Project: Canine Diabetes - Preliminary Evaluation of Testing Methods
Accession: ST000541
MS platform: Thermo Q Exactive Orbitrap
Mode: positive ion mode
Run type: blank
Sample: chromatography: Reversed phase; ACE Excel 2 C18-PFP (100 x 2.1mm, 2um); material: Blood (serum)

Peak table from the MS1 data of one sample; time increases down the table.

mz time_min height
297.0814 14.81 1.9e5
488.1099 14.81 1.2e5
223.0625 14.81 2.8e5
371.1000 14.81 1.7e5
149.0446 14.81 1.3e5
89.0080 14.82 5.5e5
92.5031 14.82 3.1e5
190.0709 14.82 2.7e5
286.3096 14.82 3.7e5
400.3104 14.83 1.5e5
342.2768 14.83 1.1e5
91.0083 14.83 3.2e5
92.0062 14.84 1.2e5
850.2502 14.84 1.5e5
177.1130 14.84 9.5e4
399.3069 14.85 6.3e5
89.0081 14.85 6.3e5
377.3249 14.85 3.6e5
852.2494 14.85 1.1e5
526.4302 14.85 1.0e5
299.2572 14.85 1.1e5
92.5031 14.86 3.1e5
111.1420 14.86 9.3e4
91.0083 14.87 3.3e5
289.2729 14.87 9.7e4
102.0658 14.87 9.9e4
81.5204 14.87 5.5e5
311.2547 14.87 1.9e5
851.2510 14.87 1.4e5
110.8972 14.88 9.9e4
701.5569 14.88 1.2e5
84.0574 14.89 1.0e5
81.5204 14.89 5.5e5
111.0913 14.90 1.2e5
122.0710 14.90 1.1e5
102.0658 14.90 9.7e4
71.0849 14.90 1.2e5
84.0574 14.91 1.9e5
92.0063 14.91 1.3e5
81.5204 14.91 5.4e5
71.0852 14.91 2.9e5
78.9987 14.91 1.0e5
92.5031 14.92 2.6e5
297.2401 14.92 2.5e5
275.2571 14.92 2.2e5
151.0964 14.92 1.3e5
85.1007 14.92 1.0e5
231.6575 14.92 9.4e4
304.2980 14.92 2.7e5
108.5176 14.92 2.4e5
71.0853 14.93 3.8e5
574.5748 14.94 2.1e5
618.6006 14.94 9.3e4
121.0230 14.94 4.0e5
91.0084 14.94 3.6e5
70.9910 14.94 2.1e5
333.2984 14.94 3.8e5
92.5031 14.94 2.7e5
99.0136 14.94 1.6e5
89.0080 14.95 5.5e5
242.6766 14.95 3.4e5
84.0574 14.95 2.5e5
92.5030 14.95 3.6e5
299.2561 14.95 2.3e5
92.0062 14.95 1.5e5
111.1422 14.95 1.3e5
74.0600 14.96 3.1e5
91.5020 14.96 2.1e5
85.1008 14.96 1.4e5
100.0110 14.96 1.9e5
90.5258 14.96 5.3e5
112.0504 14.96 1.2e5
152.0466 14.97 1.0e5
85.1008 14.97 1.0e5
110.0229 14.97 3.7e5
71.0853 14.97 2.7e5
202.5092 14.97 9.8e4
111.0505 14.98 3.2e5
83.0804 14.98 1.4e5
92.0060 14.98 9.6e4
81.5203 14.98 4.4e5
92.5031 14.98 2.8e5
70.9909 14.98 1.8e5
112.0485 14.98 1.3e5
242.6776 14.98 1.3e5
102.0659 14.98 1.2e5
83.0814 14.98 1.2e5
91.0083 14.99 3.5e5
83.0409 14.99 1.2e5
89.0080 15.00 5.5e5
81.5203 15.00 4.4e5
131.0221 15.00 1.1e5
241.8837 15.00 9.5e4
111.1419 15.00 9.4e4
443.3332 15.01 1.3e5
114.5176 15.01 9.7e4
438.3775 15.01 2.4e5
70.9909 15.01 2.0e5
92.0063 15.01 1.4e5
102.0658 15.01 1.0e5
92.0062 15.02 1.5e5
104.0300 15.02 1.0e5
91.0083 15.03 3.5e5
84.0575 15.03 1.5e5
89.0080 15.03 5.0e5
110.9909 15.03 2.7e5
111.1163 15.03 2.2e5
199.1686 15.04 4.9e5
81.5204 15.04 4.4e5
311.2543 15.04 2.7e5
425.2136 15.04 1.3e5
342.2772 15.04 9.7e4
403.2315 15.05 1.8e5
108.0226 15.05 1.5e5
242.1776 15.05 1.0e5
289.2727 15.05 1.4e5
70.9909 15.06 1.8e5
301.2158 15.06 1.1e5
89.0081 15.06 5.4e5
91.0084 15.06 3.4e5
84.0575 15.07 1.3e5
242.1852 15.07 1.1e5
110.9891 15.07 3.1e5
111.9859 15.07 1.2e5
395.3549 15.08 9.8e4
103.9551 15.08 1.2e5
377.3248 15.08 1.2e5
81.5203 15.09 4.8e5
299.2569 15.09 1.8e5
97.5144 15.09 1.4e5
399.3068 15.10 1.7e5
92.0063 15.10 1.1e5
84.0575 15.11 1.1e5
371.1818 15.12 5.7e5
349.1997 15.12 3.5e5
366.2263 15.12 2.1e5
149.0228 15.12 2.0e5
92.0062 15.12 1.2e5
112.0472 15.12 9.9e4
102.0658 15.13 1.0e5
89.0080 15.13 5.4e5
110.9892 15.13 3.0e5
70.9910 15.13 1.7e5
91.0082 15.13 3.2e5
300.2887 15.14 3.1e5
85.0760 15.15 1.2e5
92.5031 15.16 3.1e5
93.5030 15.17 1.0e5
81.5204 15.17 4.2e5
91.0083 15.17 3.5e5
89.0080 15.18 5.2e5
113.0703 15.18 1.1e5
70.9910 15.18 1.9e5
85.0760 15.19 2.6e5
91.0083 15.19 3.3e5
438.2840 15.19 2.2e5
443.2393 15.19 5.1e5
125.0959 15.20 5.0e5
279.1582 15.20 2.4e5
143.1062 15.20 1.3e5
84.0575 15.21 9.2e4
92.0062 15.22 1.4e5
89.0081 15.22 5.3e5
91.0084 15.22 3.8e5
110.9892 15.22 3.3e5
81.5203 15.23 3.3e5
84.0574 15.23 1.2e5
113.0704 15.24 1.2e5
407.2781 15.24 6.1e5
424.3045 15.24 1.3e5
429.2601 15.25 3.7e5
89.0081 15.25 4.9e5
84.0575 15.25 1.1e5
85.0760 15.26 4.6e5
81.5203 15.26 3.7e5
103.0863 15.26 1.5e5
70.9910 15.27 1.9e5
84.0575 15.28 9.6e4
356.3512 15.28 2.7e5
92.5031 15.29 3.3e5
338.3404 15.29 1.9e5
101.0598 15.30 9.2e4
85.0760 15.30 4.7e5
92.0063 15.30 1.1e5
81.5204 15.31 3.9e5
103.0863 15.31 1.1e5
89.0081 15.31 5.1e5
91.0083 15.31 3.7e5
70.9910 15.32 1.9e5
81.5203 15.33 3.7e5
84.0575 15.33 1.0e5
110.9905 15.33 2.7e5
91.0083 15.34 3.5e5
394.3516 15.34 1.1e5
114.5181 15.34 9.2e4
92.5031 15.34 3.1e5
81.5203 15.36 3.2e5
111.0536 15.36 2.1e5
85.0760 15.36 4.0e5
356.3511 15.36 2.3e5
